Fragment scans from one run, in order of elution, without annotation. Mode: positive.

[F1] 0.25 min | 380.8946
mz=62.9823; I=20 / mz=80.9482; I=55 / mz=82.9452; I=8 / mz=90.9768; I=3 / mz=125.0213; I=5 / mz=132.0037; I=9 / mz=138.9069; I=5 / mz=146.0198; I=3 / mz=160.0348; I=3 / mz=171.9958; I=8 / mz=184.0947; I=3 / mz=186.9124; I=4 / mz=196.8661; I=6 / mz=199.9911; I=100 / mz=204.0254; I=3 / mz=207.0151; I=5 / mz=226.0070; I=7 / mz=228.0236; I=3 / mz=244.8707; I=3 / mz=255.0333; I=30 / mz=269.0486; I=13 / mz=295.0262; I=3 / mz=309.0081; I=3 / mz=309.0422; I=5 / mz=323.0210; I=34 / mz=335.0230; I=5 / mz=337.0364; I=17 / mz=353.0323; I=9.

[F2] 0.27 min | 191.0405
mz=58.0658; I=1 / mz=62.9823; I=5 / mz=80.9483; I=2 / mz=84.0811; I=1 / mz=102.0553; I=1 / mz=116.0712; I=1 / mz=173.0301; I=22 / mz=191.0407; I=100.

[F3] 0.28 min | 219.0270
mz=80.9482; I=2 / mz=82.9453; I=100 / mz=90.9769; I=27 / mz=98.9758; I=3 / mz=159.0509; I=8 / mz=177.0614; I=4.

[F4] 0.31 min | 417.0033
mz=62.9823; I=3 / mz=80.9482; I=5 / mz=180.9041; I=4 / mz=199.9909; I=26 / mz=204.0252; I=3 / mz=255.0324; I=9 / mz=269.0497; I=4 / mz=287.0596; I=2 / mz=323.0208; I=7 / mz=337.0357; I=4 / mz=359.0428; I=10 / mz=381.0266; I=100.

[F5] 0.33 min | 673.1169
mz=60.0466; I=5 / mz=88.0504; I=6 / mz=116.9924; I=7 / mz=117.1371; I=6 / mz=132.0030; I=7 / mz=192.0321; I=6 / mz=199.9906; I=8 / mz=204.0255; I=9 / mz=257.9037; I=6 / mz=266.8902; I=6 / mz=299.9940; I=8 / mz=306.8907; I=7 / mz=315.0799; I=68 / mz=337.0629; I=100 / mz=349.9061; I=7 / mz=381.0267; I=31 / mz=382.2969; I=7 / mz=444.2495; I=8 / mz=470.9171; I=8 / mz=487.0542; I=7 / mz=497.1486; I=7 / mz=509.2216; I=7.

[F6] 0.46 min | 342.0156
mz=58.0656; I=9 / mz=79.0379; I=6 / mz=99.0920; I=11 / mz=246.7874; I=7 / mz=254.0366; I=9 / mz=298.0260; I=14 / mz=342.0164; I=100.

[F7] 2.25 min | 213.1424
mz=54.9582; I=2 / mz=83.8874; I=2 / mz=83.8921; I=2 / mz=84.9600; I=3 / mz=126.1610; I=2 / mz=129.0479; I=25 / mz=131.0271; I=7 / mz=145.0428; I=24 / mz=147.0222; I=3 / mz=179.1000; I=7 / mz=186.8367; I=2 / mz=195.1316; I=20 / mz=197.1107; I=12 / mz=213.1422; I=100.

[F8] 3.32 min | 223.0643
mz=63.0519; I=15 / mz=84.9599; I=64 / mz=102.9704; I=17 / mz=223.0645; I=100.

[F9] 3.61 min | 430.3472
mz=62.0636; I=6 / mz=91.8854; I=6 / mz=165.1587; I=6 / mz=170.9489; I=7 / mz=323.2667; I=11 / mz=341.2796; I=9 / mz=358.2832; I=39 / mz=359.2885; I=100 / mz=377.3007; I=51.

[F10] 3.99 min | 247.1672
mz=84.9601; I=3 / mz=98.0765; I=2 / mz=124.0872; I=100 / mz=132.1196; I=2 / mz=190.8724; I=3 / mz=197.8908; I=3 / mz=208.8834; I=20 / mz=222.0600; I=3 / mz=224.9266; I=2 / mz=226.8942; I=23 / mz=232.0541; I=2 / mz=236.8784; I=5.

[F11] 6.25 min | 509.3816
mz=83.0961; I=5 / mz=87.0445; I=5 / mz=145.9266; I=5 / mz=279.0038; I=7 / mz=339.2523; I=28 / mz=509.3817; I=100.

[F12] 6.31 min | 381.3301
mz=62.9367; I=4 / mz=129.0478; I=10 / mz=145.0429; I=20 / mz=248.7571; I=6 / mz=302.0197; I=6 / mz=363.3204; I=11 / mz=365.2966; I=6 / mz=381.3300; I=100.

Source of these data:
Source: Homo sapiens
Acquired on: Q Exactive
Study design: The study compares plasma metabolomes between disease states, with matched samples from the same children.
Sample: material: blood plasma; clinical group: convalescent (healthy); extract: methanol-water 4:1; method: C18 reverse phase, positive mode, Q Exactive
Title: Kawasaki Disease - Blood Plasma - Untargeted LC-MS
